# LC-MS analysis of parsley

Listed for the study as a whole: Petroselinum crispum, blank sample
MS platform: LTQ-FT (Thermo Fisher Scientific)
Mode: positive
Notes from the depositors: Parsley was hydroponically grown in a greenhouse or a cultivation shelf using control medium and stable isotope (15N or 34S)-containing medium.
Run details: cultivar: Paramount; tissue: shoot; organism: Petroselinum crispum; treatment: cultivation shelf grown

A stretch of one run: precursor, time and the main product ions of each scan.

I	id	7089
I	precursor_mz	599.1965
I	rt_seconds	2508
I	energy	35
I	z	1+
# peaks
419.1242 : 1%,
431.1845 : 1%,
436.9984 : 2%,
461.1684 : 16%,
462.1179 : 1%,
479.0374 : 10%,
485.1968 : 3%,
515.0302 : 4%,
527.1909 : 9%,
545.2089 : 7%,
563.1682 : 98%,
564.1695 : 11%,
581.1132 : 100%,
582.1860 : 11%

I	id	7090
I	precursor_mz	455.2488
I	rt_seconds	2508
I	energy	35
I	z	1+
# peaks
142.9730 : 36%,
160.9007 : 22%,
189.2123 : 14%,
191.0877 : 15%,
207.2196 : 12%,
293.1497 : 13%,
314.9498 : 10%,
322.8906 : 25%,
409.3284 : 11%,
410.2322 : 10%,
411.2856 : 70%,
419.2655 : 16%,
436.2627 : 82%,
437.1587 : 100%

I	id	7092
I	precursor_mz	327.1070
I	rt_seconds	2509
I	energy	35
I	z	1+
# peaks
137.0729 : 23%,
164.9889 : 55%,
183.1091 : 15%,
215.1154 : 28%,
221.1377 : 16%,
229.1008 : 13%,
233.0605 : 29%,
250.9513 : 18%,
270.3025 : 100%,
295.2589 : 11%,
298.1096 : 21%,
299.1938 : 26%,
308.2518 : 21%,
309.1747 : 69%

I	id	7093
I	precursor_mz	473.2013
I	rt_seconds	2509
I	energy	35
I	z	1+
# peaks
148.9829 : 13%,
207.1018 : 100%,
225.1623 : 12%,
260.8354 : 17%,
320.8930 : 31%,
383.3591 : 12%,
387.1268 : 14%,
428.6950 : 27%,
429.3150 : 42%,
434.8360 : 12%,
436.9041 : 13%,
454.2541 : 84%,
455.1617 : 74%,
456.1493 : 15%

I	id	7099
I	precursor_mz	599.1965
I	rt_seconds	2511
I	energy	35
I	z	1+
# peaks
419.2261 : 2%,
431.0670 : 1%,
437.1740 : 2%,
461.1213 : 18%,
462.2446 : 2%,
479.0852 : 7%,
485.1821 : 3%,
515.1851 : 4%,
527.1580 : 8%,
545.1612 : 7%,
563.1450 : 95%,
564.2462 : 8%,
581.1163 : 100%,
582.1461 : 9%

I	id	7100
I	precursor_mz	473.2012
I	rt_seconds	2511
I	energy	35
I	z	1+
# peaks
149.1274 : 12%,
207.0648 : 100%,
225.1978 : 9%,
230.9965 : 8%,
249.0622 : 18%,
260.9488 : 9%,
320.9301 : 23%,
383.3743 : 10%,
387.0347 : 9%,
413.1822 : 8%,
429.1631 : 46%,
454.3297 : 59%,
455.1557 : 52%,
456.1921 : 23%

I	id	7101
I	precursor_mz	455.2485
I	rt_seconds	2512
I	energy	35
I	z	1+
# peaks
143.1643 : 39%,
160.9814 : 14%,
207.1402 : 25%,
293.0867 : 19%,
323.1046 : 14%,
351.1635 : 9%,
409.3297 : 11%,
410.6591 : 26%,
411.3190 : 36%,
418.9419 : 26%,
420.0766 : 8%,
436.3130 : 60%,
437.2523 : 100%,
445.8860 : 10%

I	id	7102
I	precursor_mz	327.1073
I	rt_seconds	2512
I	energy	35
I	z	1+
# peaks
137.0287 : 21%,
153.1413 : 11%,
165.0590 : 40%,
215.1466 : 30%,
220.9097 : 11%,
232.9699 : 24%,
251.0505 : 23%,
269.0187 : 53%,
270.2893 : 100%,
271.2811 : 13%,
295.2624 : 19%,
299.1938 : 33%,
308.2468 : 23%,
309.1785 : 50%

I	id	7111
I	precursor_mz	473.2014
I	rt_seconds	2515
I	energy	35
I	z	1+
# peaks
149.1398 : 10%,
189.1676 : 10%,
207.1275 : 100%,
225.1639 : 9%,
231.0082 : 7%,
249.0182 : 14%,
294.1248 : 9%,
320.9700 : 10%,
387.1245 : 8%,
429.1807 : 25%,
437.1899 : 12%,
454.2370 : 30%,
455.0350 : 42%,
456.1480 : 41%

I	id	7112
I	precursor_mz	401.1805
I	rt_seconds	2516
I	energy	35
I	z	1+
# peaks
219.0828 : 1%,
243.0747 : 1%,
261.2309 : 2%,
279.1733 : 1%,
347.1975 : 2%,
365.0550 : 5%,
369.2393 : 2%,
383.1659 : 100%

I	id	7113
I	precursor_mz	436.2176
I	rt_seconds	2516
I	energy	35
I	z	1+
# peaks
135.1284 : 18%,
137.1230 : 29%,
211.1258 : 11%,
248.8606 : 15%,
264.9224 : 23%,
270.9509 : 4%,
273.1454 : 12%,
383.1205 : 56%,
391.2527 : 10%,
399.4716 : 5%,
400.9434 : 100%,
417.2542 : 11%,
418.1889 : 9%,
419.0381 : 11%

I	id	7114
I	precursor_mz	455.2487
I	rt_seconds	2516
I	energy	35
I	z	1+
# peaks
142.9984 : 9%,
178.9990 : 4%,
186.1530 : 9%,
204.0369 : 51%,
276.1903 : 8%,
294.2147 : 100%,
306.2639 : 11%,
308.0891 : 27%,
324.0936 : 15%,
336.1047 : 9%,
366.1929 : 11%,
411.3125 : 7%,
437.2485 : 7%,
438.1966 : 25%

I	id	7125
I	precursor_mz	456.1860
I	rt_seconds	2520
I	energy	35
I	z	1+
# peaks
143.0230 : 4%,
162.0402 : 3%,
186.0597 : 9%,
204.0754 : 53%,
276.2018 : 8%,
294.1515 : 100%,
306.2722 : 11%,
308.0863 : 16%,
324.1307 : 17%,
336.1809 : 6%,
366.1508 : 11%,
411.3373 : 4%,
437.4272 : 4%,
438.3131 : 18%

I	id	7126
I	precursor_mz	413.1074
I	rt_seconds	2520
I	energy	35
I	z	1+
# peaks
231.0056 : 12%,
248.9701 : 11%,
250.0341 : 7%,
251.0319 : 11%,
290.7976 : 5%,
349.1195 : 6%,
350.3192 : 6%,
366.8450 : 5%,
369.2675 : 10%,
376.1650 : 6%,
377.2221 : 13%,
393.2592 : 9%,
394.2645 : 100%,
395.2570 : 98%

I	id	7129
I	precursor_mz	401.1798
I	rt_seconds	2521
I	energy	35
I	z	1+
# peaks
167.1765 : 2%,
217.0942 : 2%,
243.2204 : 1%,
261.1401 : 3%,
279.1373 : 1%,
339.1889 : 1%,
347.1215 : 2%,
351.2316 : 1%,
365.1952 : 5%,
369.2722 : 3%,
371.2791 : 2%,
383.1735 : 100%,
384.2517 : 1%

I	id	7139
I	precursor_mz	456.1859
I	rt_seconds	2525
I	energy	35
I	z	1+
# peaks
142.9822 : 3%,
158.1015 : 3%,
186.0861 : 8%,
204.0601 : 56%,
258.1777 : 3%,
276.1138 : 9%,
294.1433 : 100%,
306.1540 : 12%,
308.0746 : 12%,
324.0560 : 18%,
336.1432 : 6%,
366.1302 : 13%,
411.3821 : 5%,
438.3763 : 18%

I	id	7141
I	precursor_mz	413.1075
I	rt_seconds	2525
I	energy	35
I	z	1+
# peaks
248.8072 : 9%,
250.0705 : 5%,
251.2137 : 11%,
287.0985 : 9%,
294.8263 : 11%,
330.3834 : 4%,
331.3481 : 4%,
350.2361 : 4%,
367.1121 : 7%,
369.1877 : 10%,
377.4638 : 7%,
394.2256 : 100%,
395.2456 : 71%,
403.8711 : 5%

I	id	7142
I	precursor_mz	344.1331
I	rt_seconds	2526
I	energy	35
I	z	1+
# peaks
121.9585 : 3%,
162.9510 : 2%,
164.9934 : 11%,
223.0812 : 100%,
255.0901 : 14%,
257.1052 : 1%,
307.9098 : 1%,
308.9695 : 1%,
326.6718 : 50%,
335.1526 : 1%

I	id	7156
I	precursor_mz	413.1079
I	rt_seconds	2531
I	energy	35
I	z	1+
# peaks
231.0303 : 9%,
248.9359 : 5%,
287.0381 : 16%,
295.0867 : 12%,
330.1076 : 6%,
331.8128 : 5%,
349.0092 : 5%,
351.1793 : 5%,
369.2880 : 12%,
376.4141 : 7%,
377.2092 : 9%,
394.2680 : 100%,
395.2583 : 63%,
403.1874 : 5%

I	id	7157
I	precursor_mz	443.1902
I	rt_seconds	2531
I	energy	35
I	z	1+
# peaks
134.9596 : 5%,
215.1305 : 4%,
233.0292 : 25%,
245.0804 : 8%,
262.9639 : 100%,
280.1649 : 2%,
280.8576 : 12%,
313.1161 : 22%,
396.2904 : 2%,
397.0959 : 10%,
398.1927 : 3%,
399.3372 : 3%,
424.3162 : 11%,
425.1343 : 35%

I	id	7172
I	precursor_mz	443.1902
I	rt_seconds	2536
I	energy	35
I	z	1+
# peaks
135.0566 : 4%,
186.9726 : 2%,
215.1172 : 5%,
233.1274 : 23%,
245.1718 : 9%,
262.9859 : 100%,
280.8644 : 15%,
313.0694 : 13%,
397.0396 : 15%,
398.3586 : 2%,
399.3297 : 5%,
424.3655 : 11%,
425.1479 : 23%,
433.2379 : 2%

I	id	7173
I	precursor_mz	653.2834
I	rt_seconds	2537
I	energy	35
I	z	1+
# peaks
322.0648 : 6%,
339.1943 : 19%,
340.1716 : 10%,
357.2153 : 29%,
358.3024 : 6%,
441.1950 : 22%,
442.3143 : 9%,
538.3143 : 7%,
539.3422 : 5%,
617.3477 : 12%,
618.3826 : 8%,
634.3171 : 34%,
635.2971 : 100%,
636.3128 : 17%

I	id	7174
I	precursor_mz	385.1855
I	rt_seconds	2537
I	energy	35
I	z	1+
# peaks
163.0749 : 2%,
179.1245 : 3%,
205.1346 : 28%,
223.0786 : 100%,
367.1466 : 2%

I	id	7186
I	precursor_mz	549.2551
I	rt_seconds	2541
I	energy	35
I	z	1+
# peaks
175.2147 : 13%,
193.0953 : 25%,
211.0716 : 100%,
219.2103 : 18%,
301.1953 : 29%,
322.9987 : 15%,
373.1689 : 86%,
387.1068 : 28%,
417.3507 : 11%,
503.1937 : 19%,
505.3848 : 11%,
512.7518 : 16%,
530.5519 : 21%,
531.4175 : 44%

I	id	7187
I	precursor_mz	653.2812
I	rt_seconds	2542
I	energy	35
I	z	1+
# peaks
260.1505 : 10%,
296.1480 : 6%,
339.1896 : 24%,
340.2240 : 15%,
357.1426 : 52%,
358.2092 : 9%,
441.1964 : 45%,
442.2938 : 9%,
538.2931 : 13%,
617.3328 : 11%,
618.3107 : 16%,
634.3199 : 45%,
635.3048 : 100%,
636.3892 : 17%

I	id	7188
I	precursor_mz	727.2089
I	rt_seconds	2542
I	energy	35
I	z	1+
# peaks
271.1125 : 100%,
317.0993 : 4%,
403.0349 : 7%,
415.2523 : 2%,
433.1154 : 84%,
475.3223 : 2%,
479.1062 : 1%,
550.4504 : 2%,
565.1258 : 75%,
617.3583 : 2%,
665.5779 : 1%,
682.4704 : 2%,
708.5173 : 2%,
709.4719 : 3%

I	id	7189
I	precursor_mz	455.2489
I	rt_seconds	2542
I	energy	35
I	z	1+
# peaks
143.0774 : 12%,
160.8534 : 13%,
254.1050 : 17%,
272.0770 : 100%,
273.1583 : 23%,
290.0952 : 87%,
291.2611 : 25%,
293.3240 : 14%,
409.2862 : 10%,
411.3229 : 70%,
436.3432 : 33%,
437.2552 : 71%,
445.4792 : 20%,
446.2986 : 12%

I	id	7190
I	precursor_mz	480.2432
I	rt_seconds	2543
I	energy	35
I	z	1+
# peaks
150.9849 : 40%,
169.0366 : 19%,
315.2501 : 11%,
318.1167 : 9%,
351.1584 : 16%,
392.1938 : 11%,
416.4513 : 15%,
420.5009 : 31%,
434.2995 : 13%,
435.4235 : 12%,
444.4944 : 22%,
461.2983 : 12%,
462.2838 : 100%,
471.0670 : 19%

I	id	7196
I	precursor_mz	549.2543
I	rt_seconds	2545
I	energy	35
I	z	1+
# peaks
175.0656 : 20%,
193.0393 : 30%,
211.1188 : 100%,
219.2018 : 4%,
301.1615 : 18%,
339.2714 : 6%,
357.1556 : 5%,
373.1281 : 81%,
387.4061 : 9%,
417.4969 : 6%,
505.3759 : 10%,
530.4017 : 15%,
531.2985 : 24%,
532.3172 : 5%

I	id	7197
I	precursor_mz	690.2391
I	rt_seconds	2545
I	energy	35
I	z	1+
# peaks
216.0914 : 1%,
240.2046 : 21%,
252.1888 : 2%,
258.2012 : 36%,
270.2747 : 5%,
271.1431 : 17%,
288.2051 : 3%,
384.3095 : 2%,
402.2241 : 3%,
420.2947 : 100%,
433.2090 : 2%,
540.3059 : 2%,
558.2029 : 4%,
672.2685 : 2%

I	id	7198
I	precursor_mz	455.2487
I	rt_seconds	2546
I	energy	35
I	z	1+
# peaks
143.0517 : 17%,
161.0659 : 21%,
272.1338 : 73%,
290.0801 : 71%,
291.1200 : 18%,
307.1735 : 22%,
322.9818 : 45%,
393.3181 : 15%,
409.2292 : 17%,
411.2592 : 99%,
436.2940 : 67%,
437.2152 : 100%,
445.6533 : 49%,
446.3480 : 19%

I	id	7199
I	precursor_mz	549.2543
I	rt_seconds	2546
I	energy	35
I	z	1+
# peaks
211.0336 : 35%,
309.1983 : 14%,
324.3295 : 19%,
333.2673 : 17%,
386.0223 : 47%,
388.3059 : 51%,
392.8401 : 15%,
403.3361 : 17%,
417.1983 : 15%,
421.3991 : 27%,
517.4387 : 19%,
531.3287 : 39%,
532.3428 : 100%,
535.3762 : 14%

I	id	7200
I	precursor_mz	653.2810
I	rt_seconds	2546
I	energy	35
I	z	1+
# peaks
322.1535 : 8%,
339.3015 : 18%,
340.3090 : 13%,
357.1750 : 47%,
441.2070 : 37%,
442.1910 : 11%,
477.5008 : 10%,
538.2951 : 9%,
617.2780 : 12%,
618.2953 : 17%,
619.3454 : 10%,
634.3333 : 57%,
635.3193 : 100%,
636.3754 : 13%

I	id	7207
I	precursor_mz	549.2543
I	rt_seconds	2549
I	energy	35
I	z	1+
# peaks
175.2170 : 21%,
193.0816 : 30%,
211.1601 : 100%,
301.0402 : 8%,
308.1889 : 20%,
320.3804 : 3%,
342.2574 : 3%,
344.1931 : 7%,
369.2850 : 3%,
373.0761 : 71%,
386.8398 : 4%,
505.2751 : 5%,
530.2394 : 11%,
531.2372 : 17%

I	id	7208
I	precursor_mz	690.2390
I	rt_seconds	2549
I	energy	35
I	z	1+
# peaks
240.1569 : 20%,
246.1732 : 2%,
258.1344 : 32%,
270.1624 : 22%,
271.0768 : 18%,
288.2335 : 6%,
313.0839 : 2%,
379.1403 : 2%,
384.2042 : 5%,
402.2141 : 5%,
420.2769 : 100%,
433.0692 : 2%,
540.3133 : 7%,
558.3351 : 7%

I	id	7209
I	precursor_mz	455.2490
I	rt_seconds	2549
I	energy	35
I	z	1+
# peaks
142.8898 : 20%,
161.1603 : 19%,
272.2006 : 42%,
290.1726 : 37%,
307.1104 : 34%,
308.1760 : 28%,
322.8134 : 45%,
411.2381 : 81%,
418.9325 : 19%,
436.2670 : 68%,
437.1746 : 100%,
438.2478 : 16%,
445.2626 : 26%,
446.0869 : 43%

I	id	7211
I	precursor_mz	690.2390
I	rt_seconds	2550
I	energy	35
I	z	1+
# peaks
240.0587 : 16%,
258.1113 : 25%,
259.1344 : 3%,
270.1794 : 42%,
271.0781 : 18%,
288.2182 : 9%,
379.1740 : 4%,
384.2844 : 6%,
402.2862 : 7%,
420.2966 : 100%,
421.3434 : 16%,
540.3370 : 11%,
558.2584 : 12%,
559.2405 : 4%

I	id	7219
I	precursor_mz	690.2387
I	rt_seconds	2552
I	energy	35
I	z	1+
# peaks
240.1937 : 8%,
252.1533 : 5%,
258.1425 : 14%,
270.1484 : 100%,
271.0749 : 15%,
288.2100 : 23%,
379.1020 : 5%,
384.3342 : 14%,
402.2068 : 18%,
420.2822 : 89%,
457.2142 : 8%,
540.3222 : 36%,
558.2214 : 38%,
672.3229 : 8%

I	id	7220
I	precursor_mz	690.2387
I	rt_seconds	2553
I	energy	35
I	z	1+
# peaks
252.1129 : 7%,
258.2526 : 12%,
270.1390 : 100%,
271.2043 : 30%,
288.1378 : 27%,
379.1906 : 7%,
384.3036 : 16%,
402.1928 : 17%,
420.2455 : 84%,
421.1853 : 17%,
540.2809 : 28%,
541.3469 : 8%,
558.2587 : 31%,
559.2687 : 11%

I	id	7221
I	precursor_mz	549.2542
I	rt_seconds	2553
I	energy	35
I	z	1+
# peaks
302.1508 : 24%,
310.2447 : 16%,
332.0536 : 15%,
386.2932 : 27%,
388.2797 : 18%,
417.5037 : 19%,
421.2693 : 82%,
485.1064 : 23%,
506.1968 : 63%,
517.1340 : 21%,
518.2856 : 19%,
531.6793 : 47%,
532.3567 : 100%,
540.8420 : 30%

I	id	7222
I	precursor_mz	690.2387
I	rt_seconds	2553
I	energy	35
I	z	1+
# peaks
270.1649 : 100%,
271.1551 : 62%,
272.1492 : 21%,
288.1179 : 22%,
289.1607 : 19%,
385.2348 : 11%,
403.2739 : 14%,
420.2756 : 51%,
421.2258 : 61%,
422.3035 : 16%,
541.2957 : 34%,
542.3267 : 14%,
559.2900 : 46%,
560.2643 : 13%

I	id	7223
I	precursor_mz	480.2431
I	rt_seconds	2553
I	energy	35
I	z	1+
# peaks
169.0324 : 5%,
288.2528 : 3%,
315.2752 : 5%,
333.1631 : 9%,
419.3200 : 3%,
420.3841 : 5%,
421.3979 : 4%,
434.2490 : 6%,
436.2423 : 4%,
444.1372 : 3%,
452.3502 : 11%,
462.2538 : 100%,
462.9741 : 3%,
471.1274 : 4%

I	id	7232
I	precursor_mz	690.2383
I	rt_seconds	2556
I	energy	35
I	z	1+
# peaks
246.1912 : 5%,
270.1152 : 100%,
271.1272 : 24%,
288.1429 : 24%,
379.1796 : 4%,
384.2279 : 14%,
402.1942 : 13%,
420.2233 : 55%,
421.2742 : 12%,
540.3052 : 29%,
541.3698 : 8%,
558.3052 : 30%,
559.4093 : 8%,
672.3751 : 6%

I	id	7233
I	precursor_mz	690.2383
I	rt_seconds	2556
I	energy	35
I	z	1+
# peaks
270.1347 : 100%,
271.1346 : 67%,
272.2041 : 14%,
288.1746 : 24%,
289.1976 : 16%,
385.2008 : 14%,
402.2320 : 12%,
403.2155 : 14%,
420.2584 : 42%,
421.2800 : 46%,
540.3853 : 12%,
541.3171 : 36%,
559.3146 : 45%,
560.2990 : 13%

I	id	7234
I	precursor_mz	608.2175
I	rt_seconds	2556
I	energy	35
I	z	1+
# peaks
181.2343 : 15%,
205.0453 : 23%,
247.0928 : 43%,
271.2833 : 23%,
289.2013 : 19%,
392.8311 : 16%,
411.1865 : 17%,
428.2128 : 36%,
429.0750 : 14%,
431.1558 : 20%,
432.3492 : 20%,
589.4202 : 85%,
590.2752 : 32%,
591.3256 : 100%

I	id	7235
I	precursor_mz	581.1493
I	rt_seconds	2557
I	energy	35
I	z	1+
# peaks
287.1040 : 100%,
419.2665 : 4%,
449.0681 : 43%

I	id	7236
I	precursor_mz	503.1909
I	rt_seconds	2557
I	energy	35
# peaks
200.9300 : 17%,
254.2581 : 22%,
311.2515 : 30%,
317.2024 : 16%,
335.1137 : 65%,
340.3441 : 18%,
371.2453 : 100%,
393.9306 : 37%,
441.3449 : 25%,
459.4304 : 21%,
461.1825 : 11%,
467.2564 : 15%,
484.2150 : 26%,
485.3335 : 73%

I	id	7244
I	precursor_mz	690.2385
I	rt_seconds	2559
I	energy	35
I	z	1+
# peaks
270.1594 : 100%,
271.1526 : 85%,
272.2112 : 22%,
288.2015 : 29%,
289.2597 : 19%,
385.2872 : 20%,
402.2789 : 18%,
403.2809 : 18%,
420.2476 : 57%,
421.2775 : 60%,
541.2736 : 47%,
542.3199 : 14%,
558.3193 : 15%,
559.2656 : 56%

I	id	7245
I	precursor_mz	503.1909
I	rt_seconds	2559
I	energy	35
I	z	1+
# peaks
161.0157 : 20%,
175.0313 : 11%,
179.2149 : 21%,
275.3441 : 25%,
291.2268 : 45%,
311.2098 : 43%,
323.2873 : 100%,
335.3322 : 21%,
341.1562 : 26%,
371.2651 : 81%,
441.4337 : 11%,
459.2458 : 31%,
472.7710 : 12%,
474.0717 : 16%

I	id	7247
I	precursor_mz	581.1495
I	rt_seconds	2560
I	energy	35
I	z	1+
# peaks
287.1093 : 100%,
419.1485 : 4%,
449.0900 : 44%

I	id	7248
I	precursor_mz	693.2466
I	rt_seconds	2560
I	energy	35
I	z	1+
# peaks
270.1516 : 100%,
271.1509 : 97%,
272.1920 : 57%,
288.1629 : 27%,
289.1350 : 27%,
403.2325 : 16%,
404.2689 : 17%,
420.2612 : 36%,
421.2270 : 41%,
422.2859 : 62%,
541.3847 : 17%,
542.3142 : 51%,
559.4348 : 19%,
560.3044 : 56%

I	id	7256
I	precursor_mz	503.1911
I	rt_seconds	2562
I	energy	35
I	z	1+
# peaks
147.0662 : 1%,
161.0266 : 11%,
175.0537 : 7%,
179.1292 : 3%,
187.1119 : 3%,
199.1059 : 2%,
217.1426 : 6%,
279.2439 : 2%,
291.2033 : 8%,
295.0846 : 1%,
311.2051 : 45%,
323.1127 : 100%,
341.1164 : 20%,
485.1714 : 8%

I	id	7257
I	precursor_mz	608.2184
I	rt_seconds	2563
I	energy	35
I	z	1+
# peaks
181.0569 : 16%,
205.1170 : 72%,
247.1696 : 62%,
271.3089 : 10%,
289.0844 : 69%,
375.1157 : 34%,
393.1861 : 100%,
410.9512 : 41%,
428.6824 : 46%,
432.1564 : 10%,
445.7208 : 9%,
589.3073 : 14%,
590.3155 : 19%,
591.2779 : 16%

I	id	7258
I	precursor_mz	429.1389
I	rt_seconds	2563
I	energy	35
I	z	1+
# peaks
181.1408 : 23%,
204.9718 : 61%,
247.1078 : 57%,
271.2000 : 23%,
289.1799 : 43%,
325.2953 : 15%,
375.1130 : 19%,
385.3564 : 21%,
392.6830 : 35%,
393.2845 : 75%,
410.4498 : 84%,
411.2934 : 100%,
419.2213 : 12%,
420.1774 : 16%

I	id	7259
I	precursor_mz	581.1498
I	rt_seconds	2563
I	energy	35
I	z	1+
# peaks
287.1198 : 100%,
419.2672 : 3%,
449.0982 : 43%

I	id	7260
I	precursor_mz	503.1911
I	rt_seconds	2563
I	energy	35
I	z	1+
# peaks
312.2000 : 32%,
323.1495 : 62%,
324.2037 : 47%,
342.3793 : 40%,
355.3942 : 31%,
382.3839 : 26%,
458.4916 : 60%,
460.1579 : 23%,
472.3879 : 61%,
476.3764 : 28%,
485.2358 : 68%,
486.4111 : 100%,
489.8571 : 85%,
495.4958 : 27%

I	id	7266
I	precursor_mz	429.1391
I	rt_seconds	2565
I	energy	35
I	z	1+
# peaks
181.0914 : 20%,
205.1187 : 65%,
247.1596 : 67%,
267.1320 : 11%,
271.1049 : 22%,
289.0213 : 51%,
307.2412 : 14%,
375.1449 : 13%,
385.1814 : 21%,
392.3335 : 26%,
393.0576 : 100%,
410.4583 : 74%,
411.2952 : 86%,
420.2693 : 13%

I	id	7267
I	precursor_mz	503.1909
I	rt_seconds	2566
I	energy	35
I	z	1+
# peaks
161.0987 : 13%,
175.1344 : 5%,
176.1471 : 6%,
186.7999 : 8%,
188.0483 : 8%,
238.1807 : 5%,
239.2387 : 5%,
311.2106 : 26%,
312.1759 : 38%,
323.1612 : 26%,
324.1760 : 100%,
342.2495 : 15%,
477.2472 : 5%,
485.8753 : 19%

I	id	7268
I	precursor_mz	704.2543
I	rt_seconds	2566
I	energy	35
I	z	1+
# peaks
260.1115 : 3%,
266.0174 : 3%,
271.0593 : 8%,
284.1811 : 26%,
302.2706 : 15%,
313.2209 : 2%,
349.4302 : 2%,
379.1850 : 2%,
398.3572 : 3%,
416.3787 : 4%,
434.3029 : 100%,
554.2463 : 20%,
572.3835 : 35%,
686.3526 : 5%

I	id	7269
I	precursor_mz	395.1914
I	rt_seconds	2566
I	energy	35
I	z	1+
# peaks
219.0028 : 10%,
273.0806 : 18%,
289.1443 : 24%,
290.3099 : 16%,
291.2031 : 31%,
297.2480 : 18%,
309.0759 : 9%,
349.1672 : 15%,
351.1295 : 28%,
359.0605 : 16%,
376.0088 : 15%,
377.0365 : 100%,
378.1399 : 12%,
380.9342 : 10%
